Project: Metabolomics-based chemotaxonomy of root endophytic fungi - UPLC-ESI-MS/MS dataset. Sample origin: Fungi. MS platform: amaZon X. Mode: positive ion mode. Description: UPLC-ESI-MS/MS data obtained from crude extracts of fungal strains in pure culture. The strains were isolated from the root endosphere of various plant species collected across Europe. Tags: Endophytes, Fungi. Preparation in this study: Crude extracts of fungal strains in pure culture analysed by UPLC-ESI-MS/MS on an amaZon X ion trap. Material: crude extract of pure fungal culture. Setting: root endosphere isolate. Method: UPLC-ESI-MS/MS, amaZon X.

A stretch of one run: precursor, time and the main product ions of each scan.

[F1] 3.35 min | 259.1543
Top	173.9566, 239.0570
High	235.8082, 241.0557
Mid	117.1027, 126.0550, 138.0567, 144.0734, 145.0843, 155.1151, 157.9593, 159.0531, 177.1468, 181.1495, 194.9905, 197.0531, 199.9904, 200.1834, 223.0365, 225.0842, 230.2804, 231.0549, 233.8690, 239.8314, 240.0825, 241.2159, 242.0230, 243.1603

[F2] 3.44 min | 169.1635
Top	123.0531, 126.1156, 140.8344, 148.8396
Mid	121.0829, 135.9581
Low	149.0453

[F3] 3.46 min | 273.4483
Top	144.0928, 255.0790
High	256.1133
Mid	143.0010, 145.0833, 161.1154, 195.1155, 197.0844, 204.1404, 208.9711, 218.1781, 232.2404, 237.1706, 238.0923, 253.8732, 254.0971, 255.2579
Low	133.1775, 149.8081, 154.9907, 162.1782, 207.1469, 242.0114, 245.0534, 245.9530, 254.2273, 255.7986, 269.8032

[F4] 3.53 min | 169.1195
Top	148.8685, 149.0890
High	124.1450, 125.1140

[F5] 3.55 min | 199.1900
Top	138.0530, 152.0152, 158.9118, 179.0898, 180.1463
High	137.0628, 140.0215, 149.9908, 155.8652, 181.0180, 181.2171, 181.8669
Mid	100.0392, 118.1157, 124.9590, 128.0513, 131.0529, 139.0212, 155.0172, 176.8455, 177.1186

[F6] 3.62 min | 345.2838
Top	313.0978
Mid	169.0882, 314.1041, 327.1394
Low	307.1780, 326.1450, 328.1721

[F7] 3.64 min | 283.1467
Top	247.1822, 265.2047
High	226.0514
Mid	109.1442, 135.1152, 149.1454, 151.1595, 163.1403, 165.1821, 177.1390, 181.1492, 191.1819, 211.0535, 219.0003, 223.2101, 227.1104, 237.0582, 239.0217, 248.2879, 263.0313, 264.2138, 265.9990, 266.2656
Low	133.0214, 164.1466, 204.1156, 231.1701, 261.0058

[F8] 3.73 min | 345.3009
Top	313.0486
High	326.0920, 327.0284
Mid	169.0236, 183.0533, 201.0266, 201.9853, 284.3502, 285.2576, 304.3376, 311.1854, 314.1344, 327.2722, 328.0837, 329.0780, 330.9828
Low	115.9593, 203.2137, 225.9905, 233.9318, 252.8894, 273.1666, 273.9281, 280.1468, 286.2151, 300.9589, 311.8718, 322.3395

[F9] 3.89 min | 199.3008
Top	100.1327, 128.0697, 140.1130, 170.9986
High	115.1233, 143.1225, 171.1678, 179.1024
Mid	109.1467, 125.0533, 137.0844, 154.8354, 156.9766, 158.1102, 159.0357, 165.0842, 173.9349, 180.2111, 180.9901, 183.9594
Low	153.1471, 169.0842

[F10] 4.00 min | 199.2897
Top	100.1014
High	154.0473, 157.0176, 158.9277, 179.0076, 179.2145, 181.0111
Mid	103.1156, 113.0836, 114.8656, 123.1154, 128.1356, 135.0842, 155.1780, 159.0805, 168.8655, 171.1465, 180.0523

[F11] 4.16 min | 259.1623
Top	173.9753
High	212.0155, 235.7849, 239.1825, 240.1122, 241.0984
Mid	100.9488, 123.0528, 125.0530, 136.1161, 143.9702, 157.1157, 163.0843, 171.0847, 184.1102, 187.1371, 195.0532, 197.0522, 198.2100, 199.0566, 201.0530, 206.9900, 215.0695, 229.0702, 230.9114, 236.7376, 240.2698, 256.9930

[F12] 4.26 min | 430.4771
Top	398.3231, 412.2443
High	124.1634, 131.0882, 234.1619, 381.2199, 413.2613, 415.1852
Mid	147.0583, 185.1155, 207.1153, 221.0464, 242.9594, 249.0980, 267.2011, 276.1601, 287.0544, 381.9962, 382.1467, 382.8579, 394.2668, 400.2576, 401.2866, 408.7407, 411.2158, 414.2608, 422.9031, 428.3470

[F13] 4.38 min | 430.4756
Top	386.2377, 412.2726
High	387.3231, 404.4341, 411.1962, 412.8638, 413.1411, 414.1402, 415.1606
Mid	157.0211, 195.0186, 207.1341, 219.0842, 225.0262, 234.0892, 251.0663, 267.0788, 310.0974, 311.1133, 327.0278, 383.9182, 385.0548, 390.3966, 398.2346, 399.1623, 403.1738, 417.6780, 428.2404

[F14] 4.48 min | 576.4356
Top	211.1153, 251.1380, 326.1732, 461.2598
High	462.2857
Mid	183.1303, 223.2247, 324.2328, 327.1267, 414.2920, 433.2160, 439.2191, 558.3155
Low	212.0776, 225.1779, 229.0734, 252.1403, 392.1764, 460.7409, 464.9593, 512.8963, 522.4286, 547.4525, 548.0428, 557.1839, 558.0182, 558.7124, 559.1777

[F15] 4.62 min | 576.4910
Top	211.1026, 326.1685, 461.2543
High	251.0966, 462.2237, 558.3014
Mid	183.1989, 327.1777, 413.3125, 414.3551, 433.1717, 439.2182, 453.4963, 514.9517, 516.0665, 528.8947, 529.7264, 530.8074, 530.9616, 539.1716, 539.7566, 545.0121, 554.5228, 557.4495, 557.8693, 558.6484, 558.9863, 559.3749

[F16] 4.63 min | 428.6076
Top	409.3047, 410.2704
High	411.2289, 412.2180, 413.2332
Mid	128.1171, 150.1585, 178.1472, 191.1381, 197.1173, 203.1958, 206.0196, 252.0528, 253.2331, 261.2688, 277.2407, 289.1230, 323.8658, 340.0771, 349.8977, 367.1686, 372.1913, 381.1246, 382.0110, 385.2989, 392.3401, 410.8477, 414.3258

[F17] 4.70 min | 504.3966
Top	459.2094, 487.2048
Mid	177.0842, 205.0701, 249.0511, 292.9974, 371.2348, 443.2645, 460.2971, 461.2825, 466.7073, 469.1363, 486.1385, 486.7154, 487.9849, 488.2014
Low	221.0797, 263.0844, 263.9996, 415.1936, 445.9775, 453.0655, 457.1652, 458.7752, 459.7770, 470.2430, 485.1829, 496.0908

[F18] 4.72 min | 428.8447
Top	409.2693
High	410.2392, 411.1530, 412.2202
Mid	171.1623, 191.1163, 239.1466, 267.0806, 310.0106, 328.0730, 339.0191, 350.1139, 367.2496, 368.1709, 382.0970, 382.8436, 384.1812, 394.2536, 397.3260, 400.1976, 402.1877, 402.7638, 404.1917, 404.8092, 413.2045, 414.2929, 422.1468
Low	388.0495

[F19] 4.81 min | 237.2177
Top	118.0464
High	195.0493
Mid	149.9734, 177.0572, 217.1410
Low	102.0597, 108.0399, 135.1559, 147.1325, 151.0498, 161.1974, 175.1173, 178.0063, 205.0901, 218.9671, 219.1395

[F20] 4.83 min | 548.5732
Top	503.2534, 531.1653
Mid	205.0384, 327.1422, 485.1870, 502.9053, 504.2301, 505.2284, 513.2102, 529.0515, 530.0261, 532.2427, 532.9759
Low	223.0743, 239.0846, 248.9250, 249.1555, 265.0162, 284.9594, 311.1319, 353.0871, 353.3122, 486.2429, 486.8565, 501.8580, 503.8135, 512.6112, 512.8884

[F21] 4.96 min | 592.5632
Top	547.2505, 575.1992
High	574.2576, 576.0202
Mid	177.1825, 205.0817, 206.0278, 251.2175, 272.0530, 295.1273, 319.0175, 458.9923, 459.2160, 492.1647, 503.9691, 534.7405, 540.0530, 544.6611, 546.9366, 548.4109, 556.8291, 559.2628, 561.1567, 573.0073, 573.1995, 573.9401, 575.8000, 576.3755

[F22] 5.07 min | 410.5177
Top	395.2539
High	394.2073, 396.2368
Mid	162.1087, 190.0567, 222.1156, 283.1490, 289.0644, 350.1145, 382.0727, 391.0885, 392.1154, 392.3357, 393.3082
Low	126.1151, 191.1443, 261.2643, 263.0847, 271.0845, 283.3477, 335.8656, 341.9280, 364.0282, 370.2406, 379.3277, 381.0193, 383.2757, 391.3424

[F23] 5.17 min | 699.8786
Top	681.8443
High	679.8911
Mid	378.9875, 501.0823, 586.0104, 602.9169, 606.8363, 636.9427, 652.1190, 652.7379, 653.4427, 653.7172, 653.9043, 654.5737, 657.1994, 657.4025, 661.9715, 663.5735, 664.0669, 665.0063, 680.1973, 680.7337, 681.1415, 682.8472
Low	633.7585, 638.9331, 656.2169, 682.2847

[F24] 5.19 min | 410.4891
Top	190.0952, 283.1606, 392.1715, 393.2177, 394.2175, 395.2596
High	288.9492, 324.2874, 340.2911, 366.1566, 373.0872, 382.2631, 388.3813, 391.1914, 396.3015
Mid	191.1059, 263.0926, 265.2173, 279.0780, 285.0480, 298.0536, 310.2068, 350.2750, 351.2391, 367.2866, 374.1157, 375.1542, 381.1325

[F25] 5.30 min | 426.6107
Top	162.1211, 408.2722, 410.2969
High	409.2208
Mid	265.1660, 293.1985, 368.3936, 390.2357, 407.2989
Low	120.0586, 143.0502, 155.0379, 163.0590, 164.1416, 179.0938, 185.1621, 189.0747, 205.0533, 207.0745, 251.1749, 260.2029, 288.1584, 364.0641, 391.2308, 392.1297, 400.3518, 408.7953, 411.2458

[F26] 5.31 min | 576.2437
Top	414.3667, 558.3409
High	412.2311, 415.3254, 574.2926
Mid	205.0773, 394.2393, 396.3205, 412.4435, 413.2852, 416.2726, 472.1965, 496.8970, 503.2843, 556.2370, 556.4198, 557.1805, 559.3243, 560.4374, 565.3656
Low	176.2134, 214.0843, 249.0413, 380.2462, 457.1781, 485.3951, 544.2685, 548.4281

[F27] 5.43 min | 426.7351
Top	408.2531, 410.2553, 411.2556
High	260.2567, 409.3183, 412.2375
Mid	162.1358, 288.1515, 364.0522, 382.2124, 398.3438, 407.2547
Low	126.1002, 226.1124, 245.1358, 261.2864, 274.1823, 283.2291, 325.0746, 351.2021, 366.2829, 367.1283, 392.3194, 393.1227, 396.2152, 400.3080, 408.9589, 413.3097

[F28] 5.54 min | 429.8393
Top	410.2740
High	411.2717, 412.2335
Mid	428.3085
Low	143.0835, 150.0637, 162.0706, 183.0007, 193.0532, 237.1101, 251.2002, 260.2103, 286.0535, 302.1673, 311.3771, 371.2482, 382.1257, 384.2175, 392.2932, 393.3343, 398.2270, 401.2848, 413.3112

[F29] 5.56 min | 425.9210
Top	406.2405, 408.2540
High	382.2960, 409.2490, 410.2811, 424.2655
Mid	147.0751, 159.0143, 178.1373, 218.2047, 260.1901, 288.1873, 364.1990, 366.2573, 380.2977, 383.3065, 390.2706, 392.2116, 398.3079, 407.2755, 411.2151
Low	138.0690, 145.1262, 150.1069, 171.1041, 338.2612, 367.1750, 378.2841

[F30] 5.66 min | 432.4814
Top	251.2000
High	195.1024, 269.1420, 414.3304, 430.2021
Mid	128.1315, 157.0187, 158.1007, 159.1305, 169.0726, 175.1604, 182.0379, 183.0903, 185.2246, 187.2402, 193.2350, 209.0843, 210.1625, 211.0819, 221.0681, 223.0498, 225.0753, 236.1401, 241.0785, 252.1279, 267.1638, 382.0218, 415.2692

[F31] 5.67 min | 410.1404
Top	395.2607
High	393.2604, 396.2600
Mid	392.2976, 394.2505
Low	150.1258, 151.1985, 350.0737, 366.2096, 377.3109, 380.2723, 381.2864, 382.2719, 390.2584, 391.2901, 397.2429, 408.1353

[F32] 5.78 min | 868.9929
Top	398.3269, 706.4365, 722.4073
High	399.3351, 707.4041, 723.4134
Mid	380.3075, 708.3422, 724.3941
Low	366.1951, 400.3574, 560.3726, 561.4276, 562.4197, 706.9067, 708.6310, 724.5443

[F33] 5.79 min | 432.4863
Top	413.2327, 414.3130
High	209.1446, 251.1551, 358.2894, 416.1322
Mid	181.1469, 182.0846, 207.9647, 211.0580, 255.3148, 274.2716, 285.1871, 315.1777, 320.0081, 333.1528, 338.2667, 348.0850, 360.8658, 370.2721, 371.2411, 395.3010, 396.1483, 400.0786, 402.1393, 404.0250, 414.9023, 415.1772

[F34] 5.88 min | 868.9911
Top	706.4529, 722.4382
High	398.3406, 707.4063, 723.3882
Mid	399.3562, 560.3071, 708.4620, 724.4095
Low	380.3273, 381.3463, 400.3030, 560.4897, 561.3114, 866.4845

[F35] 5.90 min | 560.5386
Top	398.3111
High	399.3235, 542.3287
Mid	380.3407, 543.1553
Low	366.2786, 379.2527, 384.2781, 397.2392, 400.3321, 512.9796, 528.3978, 541.4311, 543.5249

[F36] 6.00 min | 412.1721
Top	410.2455
High	395.3045, 397.2644
Mid	126.1453, 143.0616, 150.1664, 152.1040, 164.1717, 165.1021, 166.1450, 173.0521, 207.0507, 239.1343, 267.0692, 382.2353, 392.3293, 394.2552, 396.2331, 398.2648
Low	145.0796, 209.1778, 211.0293, 225.1781, 227.0294, 234.2503, 257.2105, 366.2812, 393.2756

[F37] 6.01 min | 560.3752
Top	398.3257, 542.3506
High	399.3311, 543.3212
Mid	380.2903, 544.3293
Low	197.0422, 366.3076, 367.3486, 381.3735, 396.2904, 397.3373, 399.9514, 400.4156, 414.3553, 440.3153, 449.0843, 457.3629, 479.9597, 507.4285, 525.1232, 540.2706, 541.3351, 542.9860, 543.6744, 545.2101, 553.2725, 558.3812

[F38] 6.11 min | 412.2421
Top	410.2648
High	392.2513, 394.3002, 395.2719
Mid	147.1521, 150.1072, 152.1940, 167.2101, 170.9931, 204.1960, 209.1143, 380.2346, 382.2512, 393.2706, 396.1851, 396.3603, 397.3455, 408.2862
Low	162.0479, 166.1163, 195.2237, 211.2129, 251.2156, 256.1882, 257.1002, 267.1532, 369.2719, 398.2679

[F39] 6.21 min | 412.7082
Top	397.2703
High	173.0937, 267.1758
Mid	126.1540, 143.0760, 145.0423, 159.1266, 193.0504, 195.0506, 197.0571, 206.1517, 208.1065, 209.0084, 249.1097, 340.2006, 382.3273, 383.1900, 394.2757, 395.2825, 396.2457, 398.2781, 410.2620
Low	167.1264, 169.1874, 178.1231, 223.0808, 382.1466, 384.3096

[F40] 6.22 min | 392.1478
Top	377.2700
High	375.2310, 378.2224
Mid	376.2614
Low	349.2702, 350.3753, 379.2657

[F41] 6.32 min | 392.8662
Top	377.2563, 379.2601
High	378.2405
Low	147.1924, 150.0664, 152.0862, 164.1395, 165.1625, 171.1160, 203.1980, 204.1478, 218.1966, 309.1234, 310.1470, 348.1933, 351.2580, 364.2930, 366.2984, 376.2415, 380.2899

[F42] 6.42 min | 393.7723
Top	377.2676, 379.2688
High	378.2885, 380.2836
Low	124.0842, 150.0923, 152.1700, 164.0977, 171.1051, 197.0845, 203.0081, 204.1754, 205.1771, 218.2087, 256.1342, 267.2921, 346.8343, 349.2541, 350.2367, 356.2044, 363.0652, 364.1976, 366.2541, 374.2970, 375.1401, 375.8161, 376.2139, 392.2499

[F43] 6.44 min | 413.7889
Top	145.0813, 209.0988, 269.1718, 396.2513, 412.2306
High	146.1009, 169.0753, 171.1074, 173.1681, 197.1125, 251.2073, 267.1598, 395.2178
Mid	128.0397, 131.1740, 141.0394, 143.0839, 181.1465, 183.0760, 194.1093, 195.1236, 199.1152, 211.1046, 225.0330, 237.0841, 238.0844, 270.1537, 397.2286

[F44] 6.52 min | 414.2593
Top	412.2967
Mid	145.1111, 173.1142, 394.1635, 395.2097, 396.2733, 397.3021
Low	155.0368, 161.1087, 168.9674, 195.9168, 223.1066, 233.0735, 235.2623, 251.1676, 256.1682, 268.0124, 269.1258, 270.1465, 329.1469, 353.1504, 357.2792, 360.1503, 361.2215, 382.1871, 390.8970, 394.3617, 398.3153

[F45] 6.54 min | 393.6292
Top	377.2730, 379.2505
High	166.1558, 173.0743, 267.1574, 376.2337, 378.2517, 380.2082
Mid	117.0990, 131.1074, 153.0727, 157.1897, 164.1367, 167.1849, 169.0408, 171.1631, 180.0499, 192.0531, 207.0721, 209.0918, 219.0842, 255.0529, 335.0233, 349.0661, 350.2693, 351.1862, 363.2478, 365.1956

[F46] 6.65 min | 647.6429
Top	603.3008, 629.3057
High	557.3372, 604.3087, 630.3390
Mid	500.2661, 558.2915, 575.3486, 585.2891, 586.3257, 601.3359, 605.3047, 611.2529, 619.3622, 631.3031
Low	415.2540, 462.3327, 472.2362, 501.3736, 506.3152, 516.2170, 559.3136, 576.3539, 584.2855, 587.1761, 602.2920, 612.3216, 620.3334

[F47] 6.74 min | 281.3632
Top	109.1152, 137.1117, 155.0467, 179.0696, 207.1225, 249.0985
High	111.0567, 151.1335, 153.0570, 161.1067, 189.0692
Mid	119.0994, 121.1135, 123.1135, 125.0380, 133.0803, 141.0340, 143.0760, 147.0679, 163.1382, 165.1150, 171.0279, 175.0225, 180.1915, 193.0614, 203.1481, 208.1077, 225.0547

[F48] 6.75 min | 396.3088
Top	166.1743, 394.2754
High	131.1476, 352.3350, 366.3229, 379.2121, 380.2926, 381.2602, 382.2626
Mid	126.1170, 143.0204, 146.1155, 150.1490, 152.1465, 155.1156, 157.1359, 164.1736, 171.2106, 183.0622, 185.1091, 204.0844, 206.1154, 327.2521, 339.3032, 355.2719, 378.2474, 383.2505, 392.1703

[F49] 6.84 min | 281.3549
Top	109.1377, 137.0570, 155.0400, 179.0312, 207.0982, 249.1499
High	111.0250, 153.0444, 161.1108, 189.1084
Mid	112.0647, 121.1224, 123.1116, 135.0299, 138.1332, 139.1214, 141.0824, 147.1372, 149.0503, 151.0943, 165.1114, 175.0708, 180.0915, 193.0957, 203.1949, 208.0971, 225.0951, 265.1234

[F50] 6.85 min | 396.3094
Top	394.2700
Mid	126.1525, 150.1559, 164.1153, 166.1409, 338.1989, 352.2597, 379.2167, 380.2542, 381.2784
Low	121.0414, 133.1284, 143.0429, 151.1198, 152.1732, 153.1164, 159.1870, 162.1579, 165.1573, 167.1384, 173.0571, 178.1386, 233.1469, 295.1484, 307.1062, 353.3114, 366.3214, 382.2945

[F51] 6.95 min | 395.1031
Top	150.1892, 353.2643, 379.2391, 380.2237, 381.2416
High	145.1641, 147.0778, 162.1458, 166.1838, 173.0365, 192.1011, 352.3120, 366.2995, 377.2504
Mid	121.1081, 133.0196, 152.1360, 175.1293, 255.0737, 274.2415, 282.2921, 303.1784, 310.0536, 319.9792, 324.1639, 338.1385, 364.2228, 378.2553
